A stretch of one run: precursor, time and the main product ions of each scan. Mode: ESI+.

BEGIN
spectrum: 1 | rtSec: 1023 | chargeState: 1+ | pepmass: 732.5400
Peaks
183.999  100.0, 185.014  28.3, 185.983  10.7, 591.432  5.1
END

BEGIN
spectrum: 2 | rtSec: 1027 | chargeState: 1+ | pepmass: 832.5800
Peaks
183.999  100.0, 184.973  24.2, 750.620  23.4, 470.204  9.9, 185.987  9.2
773.432  4.1
END

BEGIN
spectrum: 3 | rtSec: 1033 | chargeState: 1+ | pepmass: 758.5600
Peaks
184.045  100.0, 185.053  29.0, 186.065  12.9
END

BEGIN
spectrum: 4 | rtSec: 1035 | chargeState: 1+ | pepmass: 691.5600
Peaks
184.073  100.0, 185.077  25.8, 186.078  12.1
END

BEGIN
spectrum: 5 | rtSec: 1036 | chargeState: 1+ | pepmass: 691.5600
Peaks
184.039  100.0, 185.031  33.7, 186.021  14.4, 673.589  13.5
END

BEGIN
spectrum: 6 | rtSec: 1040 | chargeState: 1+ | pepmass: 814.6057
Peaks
184.073  100.0, 631.468  84.1, 146.981  35.4, 609.486  18.1, 755.464  11.3
355.268  6.4, 361.694  6.3, 588.012  6.0, 671.835  5.8, 125.827  5.8
740.728  5.8, 536.529  5.7, 301.997  5.3, 265.829  5.1
END

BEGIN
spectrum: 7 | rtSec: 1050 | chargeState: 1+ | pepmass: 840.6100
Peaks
782.533  100.0, 802.613  58.1, 781.437  50.1, 780.568  26.6, 803.562  19.3
184.058  18.7, 603.573  16.0, 808.710  12.4, 657.588  8.1, 627.602  4.9
END

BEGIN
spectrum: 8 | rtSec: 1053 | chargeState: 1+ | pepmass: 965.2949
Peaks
802.657  100.0, 879.610  87.9, 803.489  70.8, 907.687  56.2, 780.246  45.9
781.592  40.5, 947.098  37.9, 912.542  27.8, 829.704  24.7, 914.918  23.7
743.400  22.0, 782.499  20.8, 948.736  20.8, 878.878  20.4
END

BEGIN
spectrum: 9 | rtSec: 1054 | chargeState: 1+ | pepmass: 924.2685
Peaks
355.070  100.0, 359.028  39.2, 285.010  36.5, 341.018  35.8, 299.062  27.2
281.051  26.8, 223.064  14.3, 149.045  13.4, 429.091  11.8, 225.043  10.8
221.086  6.1, 273.338  5.9, 266.998  5.9, 605.521  5.8
END

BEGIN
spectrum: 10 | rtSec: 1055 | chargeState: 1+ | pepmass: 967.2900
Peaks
803.703  100.0, 881.578  70.8, 882.532  51.4, 809.445  40.1, 885.482  34.5
890.271  33.7, 802.577  33.0, 804.515  32.4, 829.723  30.2, 830.509  28.1
863.594  25.6, 908.667  22.9, 286.946  20.8, 916.576  18.5
END

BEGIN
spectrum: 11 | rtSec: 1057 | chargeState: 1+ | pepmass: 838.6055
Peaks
780.536  100.0, 778.565  42.1, 806.610  16.2, 653.631  8.1, 779.620  5.6
END

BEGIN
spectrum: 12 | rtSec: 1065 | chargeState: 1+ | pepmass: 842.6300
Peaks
784.577  100.0, 804.501  80.5, 805.595  28.8, 783.694  14.5, 771.484  10.6
518.334  8.4, 184.031  4.3
END

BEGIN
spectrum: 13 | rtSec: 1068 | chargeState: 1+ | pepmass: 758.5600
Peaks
183.999  100.0, 185.003  28.8, 185.994  10.9
END

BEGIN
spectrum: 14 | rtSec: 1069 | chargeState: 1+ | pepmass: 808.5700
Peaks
184.067  100.0, 748.524  32.3, 185.056  16.9, 749.515  9.2, 747.557  5.3
186.081  4.1
END

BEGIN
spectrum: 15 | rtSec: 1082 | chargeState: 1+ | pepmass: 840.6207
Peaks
782.605  100.0, 781.561  46.2, 808.599  45.0, 780.594  28.0, 840.613  20.1
822.650  18.0, 556.269  9.4, 184.065  8.8, 804.586  7.5, 544.426  7.3
778.767  6.4, 823.484  5.8, 560.341  5.7, 657.553  4.7
END

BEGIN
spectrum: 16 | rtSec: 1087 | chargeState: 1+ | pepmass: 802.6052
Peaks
184.073  100.0, 720.456  63.7, 619.466  25.5, 146.982  15.9, 185.077  10.3
597.486  4.7, 125.000  4.2
END

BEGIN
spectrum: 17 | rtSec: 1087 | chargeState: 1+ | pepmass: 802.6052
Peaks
744.578  100.0, 743.534  47.1, 720.481  40.4, 184.137  6.7, 619.494  6.2
742.616  4.2
END

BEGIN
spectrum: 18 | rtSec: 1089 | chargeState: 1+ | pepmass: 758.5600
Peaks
184.034  100.0, 185.063  28.1, 186.068  10.8
END

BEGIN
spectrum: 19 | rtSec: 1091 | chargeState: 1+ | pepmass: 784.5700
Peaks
184.014  100.0, 185.011  22.3, 186.000  4.6
END

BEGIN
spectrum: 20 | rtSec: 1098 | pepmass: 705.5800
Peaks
184.073  100.0, 185.077  26.3, 186.078  11.5
END

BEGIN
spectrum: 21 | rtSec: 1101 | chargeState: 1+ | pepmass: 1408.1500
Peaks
704.555  100.0, 703.572  88.1, 887.631  83.7, 886.609  59.2, 705.563  19.5
888.639  19.3, 718.567  4.2
END

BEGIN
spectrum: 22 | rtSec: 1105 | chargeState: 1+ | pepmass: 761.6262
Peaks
743.652  100.0, 703.627  85.0, 184.017  71.8, 502.317  24.2, 621.945  24.1
719.453  23.5, 713.961  17.8, 463.301  14.4, 282.003  13.0, 522.527  10.3
478.305  10.0, 526.179  9.0, 496.215  8.5, 661.478  8.1
END

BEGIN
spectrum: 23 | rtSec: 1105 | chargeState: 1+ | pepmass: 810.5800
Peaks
184.073  100.0, 185.077  28.9, 186.078  20.3, 125.000  4.4
END

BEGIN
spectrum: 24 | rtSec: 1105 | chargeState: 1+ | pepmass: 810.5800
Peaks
184.073  100.0, 185.061  33.2, 186.063  18.5
END

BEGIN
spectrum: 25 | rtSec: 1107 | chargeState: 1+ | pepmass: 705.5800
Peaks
184.073  100.0, 185.077  27.2, 186.078  11.4
END

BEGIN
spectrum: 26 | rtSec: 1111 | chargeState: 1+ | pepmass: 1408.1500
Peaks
704.583  100.0, 887.671  86.1, 703.576  80.0, 886.712  46.4, 888.641  33.6
705.570  33.3, 718.614  4.2, 886.083  4.1
END

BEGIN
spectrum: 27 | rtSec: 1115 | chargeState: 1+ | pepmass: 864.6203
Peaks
806.559  100.0, 733.576  61.3, 732.576  13.5, 832.627  6.1, 846.665  6.0
END

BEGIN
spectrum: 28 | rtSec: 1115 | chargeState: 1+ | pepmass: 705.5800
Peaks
184.073  100.0, 185.077  27.4, 186.078  11.7, 125.000  4.2
END

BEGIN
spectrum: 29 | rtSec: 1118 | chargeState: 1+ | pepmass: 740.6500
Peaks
184.025  100.0, 185.029  26.7, 722.620  15.2, 186.034  8.8, 599.486  5.1
END

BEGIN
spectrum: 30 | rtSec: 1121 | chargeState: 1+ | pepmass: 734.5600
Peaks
183.997  100.0, 185.031  29.4, 186.048  12.0
END

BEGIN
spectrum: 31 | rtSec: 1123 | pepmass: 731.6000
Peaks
184.099  100.0, 185.138  19.6, 186.127  13.3, 713.738  12.8, 682.304  11.8
END

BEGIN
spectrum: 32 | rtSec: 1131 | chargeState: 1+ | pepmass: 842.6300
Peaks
784.588  100.0, 804.650  21.1, 783.603  13.1, 805.670  6.2
END

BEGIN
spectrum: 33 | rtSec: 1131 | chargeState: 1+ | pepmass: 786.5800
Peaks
184.073  100.0, 186.078  41.5, 185.077  41.3, 187.081  7.7, 125.000  5.0
END

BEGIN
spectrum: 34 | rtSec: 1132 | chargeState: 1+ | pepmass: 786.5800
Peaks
184.028  100.0, 186.018  44.4, 185.051  43.7, 743.571  17.1, 645.605  14.1
187.097  10.5
END

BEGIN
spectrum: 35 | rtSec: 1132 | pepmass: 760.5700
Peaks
184.014  100.0, 184.988  28.8, 186.051  10.2
END

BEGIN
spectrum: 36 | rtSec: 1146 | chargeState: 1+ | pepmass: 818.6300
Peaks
760.622  100.0, 184.026  12.8, 759.607  12.4, 780.665  6.4
END

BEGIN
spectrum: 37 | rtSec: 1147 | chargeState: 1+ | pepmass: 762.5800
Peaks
184.073  100.0, 186.078  46.3, 185.077  45.0, 187.081  11.6
END

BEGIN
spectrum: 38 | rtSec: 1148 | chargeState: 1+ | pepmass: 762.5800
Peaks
184.042  100.0, 186.054  58.2, 185.062  57.1, 187.110  17.7, 188.049  4.5
END

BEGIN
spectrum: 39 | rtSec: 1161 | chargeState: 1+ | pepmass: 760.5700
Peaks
184.076  100.0, 185.093  27.0, 186.115  10.9
END

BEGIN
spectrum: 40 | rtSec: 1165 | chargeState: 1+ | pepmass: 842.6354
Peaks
784.581  100.0, 783.491  82.3, 659.526  13.0
END

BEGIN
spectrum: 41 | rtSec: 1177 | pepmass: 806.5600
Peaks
623.501  100.0, 747.495  55.8, 146.982  42.7, 806.568  32.4, 601.519  23.9
184.073  5.0
END

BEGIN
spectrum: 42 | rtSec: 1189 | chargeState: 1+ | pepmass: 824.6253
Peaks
766.685  100.0, 765.549  35.7, 544.340  20.5, 184.037  8.5, 792.745  6.5
570.407  4.7, 641.523  4.1
END

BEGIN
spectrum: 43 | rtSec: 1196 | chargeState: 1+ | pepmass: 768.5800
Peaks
184.074  100.0, 185.080  23.7, 627.581  15.7, 709.444  8.7, 186.092  8.3
527.372  6.3, 528.423  4.5, 526.475  4.1
END

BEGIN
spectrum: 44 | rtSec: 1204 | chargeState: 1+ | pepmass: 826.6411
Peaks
768.700  100.0, 767.745  69.2, 767.082  17.2, 184.045  17.1, 794.858  10.9
808.737  7.2, 817.118  6.8, 546.444  6.6, 200.168  5.0, 766.002  4.8
783.510  4.1
END

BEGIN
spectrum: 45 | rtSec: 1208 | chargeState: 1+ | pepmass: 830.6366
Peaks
184.073  100.0, 647.564  49.9, 146.982  17.7, 771.552  11.2, 185.078  10.4
445.271  6.7, 417.786  5.4, 125.000  5.4, 279.806  4.5, 811.690  4.5
168.208  4.4, 298.302  4.2, 442.496  4.0
END

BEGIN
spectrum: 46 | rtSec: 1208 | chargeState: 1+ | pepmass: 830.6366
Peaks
771.599  100.0, 772.718  52.7, 647.586  16.7, 504.398  10.4, 770.764  9.9
184.162  6.5
END

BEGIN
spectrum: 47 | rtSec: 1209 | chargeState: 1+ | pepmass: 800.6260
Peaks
742.606  100.0, 184.011  48.5, 520.325  34.3, 768.655  9.5, 185.044  9.0
771.721  5.8, 186.006  5.6, 741.674  5.4, 464.404  5.4, 490.507  4.5
676.579  4.2
END

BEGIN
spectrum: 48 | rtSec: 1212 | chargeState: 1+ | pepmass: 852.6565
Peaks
794.622  100.0, 793.648  18.4, 792.570  6.4, 834.654  4.9, 465.472  4.5
669.942  4.2, 795.725  4.1
END

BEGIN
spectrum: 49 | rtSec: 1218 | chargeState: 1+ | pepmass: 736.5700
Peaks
184.044  100.0, 185.031  29.7, 186.048  10.6
END

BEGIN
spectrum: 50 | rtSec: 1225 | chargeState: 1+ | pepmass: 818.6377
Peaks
760.539  100.0, 184.013  38.3, 759.492  27.0, 552.302  4.3
END

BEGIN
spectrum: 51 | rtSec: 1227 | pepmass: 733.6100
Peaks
184.042  100.0, 185.116  28.9, 715.585  19.0, 186.027  8.2
END

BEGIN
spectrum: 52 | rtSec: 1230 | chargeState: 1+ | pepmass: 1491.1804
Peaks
943.616  100.0, 760.582  74.4, 731.591  50.2, 774.627  7.7, 745.748  4.0
END

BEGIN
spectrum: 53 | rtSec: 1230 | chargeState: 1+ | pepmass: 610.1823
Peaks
355.070  100.0, 221.085  30.2, 285.010  24.8, 299.062  17.5, 281.051  17.3
149.045  15.6, 400.985  14.3, 239.095  11.6, 415.037  10.2, 266.999  8.0
418.995  5.6, 344.976  4.6
END

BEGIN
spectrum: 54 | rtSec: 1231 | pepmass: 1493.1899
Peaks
944.689  100.0, 945.661  77.2, 761.612  71.5, 732.611  50.4, 943.667  44.8
762.583  43.8, 760.612  40.1, 731.594  30.4, 733.630  25.5, 775.776  9.9
776.674  5.8
END

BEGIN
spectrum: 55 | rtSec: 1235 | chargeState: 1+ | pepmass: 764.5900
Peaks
184.073  100.0, 186.078  45.8, 185.077  42.4, 187.081  10.0
END

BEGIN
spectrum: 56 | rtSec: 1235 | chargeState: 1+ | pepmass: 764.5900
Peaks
184.038  100.0, 186.046  56.8, 185.037  51.7, 186.994  19.1
END

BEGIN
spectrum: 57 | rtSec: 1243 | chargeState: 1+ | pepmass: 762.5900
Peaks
184.056  100.0, 185.041  27.0, 186.038  10.4
END

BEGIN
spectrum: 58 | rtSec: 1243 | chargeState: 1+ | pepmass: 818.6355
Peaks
760.638  100.0, 184.099  32.0, 759.573  20.9, 677.617  11.9, 676.891  11.4
504.375  10.7, 675.877  9.3, 552.469  5.7, 507.442  5.6, 526.386  5.2
END

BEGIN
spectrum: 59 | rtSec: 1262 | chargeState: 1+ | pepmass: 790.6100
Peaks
184.073  100.0, 186.078  42.4, 185.077  41.0, 187.081  8.9, 125.000  4.3
END

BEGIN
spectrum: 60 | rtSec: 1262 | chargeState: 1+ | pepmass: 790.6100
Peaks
183.990  100.0, 185.003  46.1, 186.037  41.4, 187.058  9.4
END

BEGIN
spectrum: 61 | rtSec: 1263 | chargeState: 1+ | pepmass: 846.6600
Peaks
788.688  100.0, 184.030  22.0, 787.679  17.4, 808.577  12.3, 809.607  4.8
END

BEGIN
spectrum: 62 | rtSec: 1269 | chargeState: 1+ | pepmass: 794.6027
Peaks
184.039  100.0, 653.581  25.1, 554.363  12.8
END

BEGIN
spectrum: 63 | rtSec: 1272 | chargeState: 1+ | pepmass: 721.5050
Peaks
183.968  100.0, 280.277  55.0, 663.755  35.6, 281.287  21.7, 580.823  21.7
579.834  9.8, 598.773  9.8, 623.259  7.6, 186.173  4.6
END

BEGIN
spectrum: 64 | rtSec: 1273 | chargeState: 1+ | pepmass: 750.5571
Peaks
551.329  100.0, 607.391  69.8, 184.073  59.4, 495.267  54.3, 663.453  16.8
146.982  11.9, 185.077  8.2, 626.520  4.8
END

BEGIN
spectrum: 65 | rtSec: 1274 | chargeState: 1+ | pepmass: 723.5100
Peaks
664.468  100.0, 663.515  43.5, 599.650  40.2, 598.664  14.7, 608.622  9.5
184.104  6.8, 625.688  6.7, 705.670  5.6, 185.172  5.0, 576.715  4.7
END

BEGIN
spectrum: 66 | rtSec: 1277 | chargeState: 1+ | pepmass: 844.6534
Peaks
786.607  100.0, 785.557  99.8, 184.047  22.4, 661.591  5.7, 812.538  4.2
END

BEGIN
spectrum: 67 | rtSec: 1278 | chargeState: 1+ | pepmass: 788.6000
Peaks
184.037  100.0, 185.023  22.3, 185.995  5.5
END

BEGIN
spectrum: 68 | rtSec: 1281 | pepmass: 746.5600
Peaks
605.609  100.0, 184.101  55.2, 604.674  16.7, 603.602  10.4, 185.063  7.7
728.666  6.7
END

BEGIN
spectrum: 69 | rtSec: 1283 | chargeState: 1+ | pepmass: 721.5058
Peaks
184.073  100.0, 185.077  28.8, 186.078  16.4
END

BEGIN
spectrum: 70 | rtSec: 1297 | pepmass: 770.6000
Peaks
183.993  100.0, 710.511  66.8, 711.498  29.0, 629.624  10.5, 504.342  8.0
709.551  7.4
END

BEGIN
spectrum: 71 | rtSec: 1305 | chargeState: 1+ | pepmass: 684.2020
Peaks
359.028  100.0, 341.018  99.6, 355.070  77.8, 221.084  50.9, 429.089  45.6
225.043  35.1, 149.045  34.6, 285.009  23.4, 281.051  20.8, 239.095  19.1
299.061  18.6, 400.984  17.9, 223.064  8.4, 266.999  7.9
END

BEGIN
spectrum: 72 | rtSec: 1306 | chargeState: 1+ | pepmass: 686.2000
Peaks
361.026  100.0, 343.016  95.8, 359.028  82.5, 341.017  82.1, 357.068  73.9
149.045  70.6, 221.084  70.1, 355.070  66.7, 431.087  52.8, 360.029  47.2
225.043  47.1, 356.071  40.6, 342.018  39.4, 239.095  27.0
END

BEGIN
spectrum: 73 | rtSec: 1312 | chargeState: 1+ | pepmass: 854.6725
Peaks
796.611  100.0, 795.728  39.6, 520.499  14.7, 769.591  12.4, 794.649  10.3
822.492  8.6, 837.722  7.4, 184.139  6.3, 824.615  5.8, 753.594  5.2
633.044  5.1, 823.463  4.8, 492.305  4.8
END

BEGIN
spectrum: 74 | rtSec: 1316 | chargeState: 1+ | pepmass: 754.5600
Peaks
393.249  100.0, 392.289  67.4, 394.229  54.7, 736.542  26.1, 362.237  24.3
363.233  15.9, 361.237  14.3, 613.528  4.5
END

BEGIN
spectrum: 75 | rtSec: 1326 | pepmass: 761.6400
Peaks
184.023  100.0, 185.006  26.7, 743.628  22.3, 186.025  11.4
END

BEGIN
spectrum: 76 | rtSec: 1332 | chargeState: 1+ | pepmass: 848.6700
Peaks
184.004  100.0, 790.640  44.8, 789.574  25.2, 810.700  5.0
END

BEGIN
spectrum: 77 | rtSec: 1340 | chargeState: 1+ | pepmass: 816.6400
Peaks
184.005  100.0, 185.007  24.4, 186.019  10.2
END

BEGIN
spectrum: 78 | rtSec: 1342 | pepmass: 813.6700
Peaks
184.028  100.0, 795.691  27.1, 185.038  20.1, 186.042  7.1, 794.742  5.3
END

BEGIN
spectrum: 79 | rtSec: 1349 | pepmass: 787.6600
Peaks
184.081  100.0, 185.100  15.4, 769.834  10.6
END

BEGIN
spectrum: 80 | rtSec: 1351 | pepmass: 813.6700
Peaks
184.038  100.0, 185.074  24.3, 795.661  19.0, 186.103  9.6, 794.808  5.8
755.493  4.4
END

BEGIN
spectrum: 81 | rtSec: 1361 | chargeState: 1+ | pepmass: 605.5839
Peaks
588.584  100.0, 299.243  86.9, 570.579  86.1, 346.328  74.5, 587.972  9.4
569.635  4.6
END

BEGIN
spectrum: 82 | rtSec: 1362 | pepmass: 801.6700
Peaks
184.059  100.0, 185.043  24.5, 783.717  19.3, 186.032  7.9, 782.713  7.7
END

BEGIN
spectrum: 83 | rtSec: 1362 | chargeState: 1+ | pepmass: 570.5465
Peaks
570.553  100.0, 272.264  51.5, 225.155  25.0, 299.188  24.7, 254.251  13.3
328.289  8.6, 271.287  5.6, 496.488  4.7, 135.056  4.5, 149.102  3.0
137.075  2.8, 123.163  2.5, 207.159  2.1
END

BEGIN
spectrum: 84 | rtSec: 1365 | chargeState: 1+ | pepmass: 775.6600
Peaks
184.020  100.0, 185.012  27.1, 757.632  18.9, 186.000  10.4, 651.572  4.9
END

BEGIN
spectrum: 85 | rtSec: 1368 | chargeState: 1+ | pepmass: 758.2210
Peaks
281.051  100.0, 299.062  97.1, 149.045  82.1, 184.073  80.9, 341.018  74.6
359.028  71.1, 415.037  62.3, 221.085  51.9, 355.070  48.5, 225.043  38.3
344.976  24.4, 285.010  21.8, 239.095  21.6, 429.089  16.0
END

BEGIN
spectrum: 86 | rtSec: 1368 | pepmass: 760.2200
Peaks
184.073  100.0, 281.051  17.5, 299.062  16.6, 149.045  15.0, 417.034  10.6
221.085  9.1, 341.018  9.0, 355.070  8.9, 283.048  8.7, 359.028  8.3
357.067  7.4, 343.016  7.3, 301.058  7.3, 415.037  7.1
END

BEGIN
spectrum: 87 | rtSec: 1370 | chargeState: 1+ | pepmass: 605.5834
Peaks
588.572  100.0, 570.583  80.9, 299.243  78.3, 346.348  67.6, 587.751  25.6
264.310  5.3, 569.700  4.7, 265.240  4.1
END

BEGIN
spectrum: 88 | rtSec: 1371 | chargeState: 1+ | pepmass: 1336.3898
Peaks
1319.718  100.0, 730.359  73.8, 565.173  67.4, 652.479  58.5, 1281.725  48.9
760.670  40.9, 1156.887  38.4, 1247.050  28.3, 1134.064  20.8, 1005.654  11.7
END

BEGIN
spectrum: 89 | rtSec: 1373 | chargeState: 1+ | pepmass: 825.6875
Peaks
184.021  100.0, 766.589  25.5, 807.656  19.9, 765.665  7.2
END

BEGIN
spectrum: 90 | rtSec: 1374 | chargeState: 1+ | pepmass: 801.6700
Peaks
183.986  100.0, 185.004  20.3, 783.715  16.9, 186.080  7.7, 782.554  6.9
END

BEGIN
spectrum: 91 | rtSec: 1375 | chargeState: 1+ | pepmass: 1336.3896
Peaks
1317.225  100.0, 1288.991  83.4, 1309.055  80.2, 1126.222  62.5, 864.522  60.2
871.365  58.2, 1050.791  51.2, 795.867  41.7, 467.926  33.1, 1276.395  32.8
1176.134  32.2, 421.390  32.2, 1304.066  27.8, 763.402  26.4
END

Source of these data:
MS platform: LTQ Velos ETD
Sample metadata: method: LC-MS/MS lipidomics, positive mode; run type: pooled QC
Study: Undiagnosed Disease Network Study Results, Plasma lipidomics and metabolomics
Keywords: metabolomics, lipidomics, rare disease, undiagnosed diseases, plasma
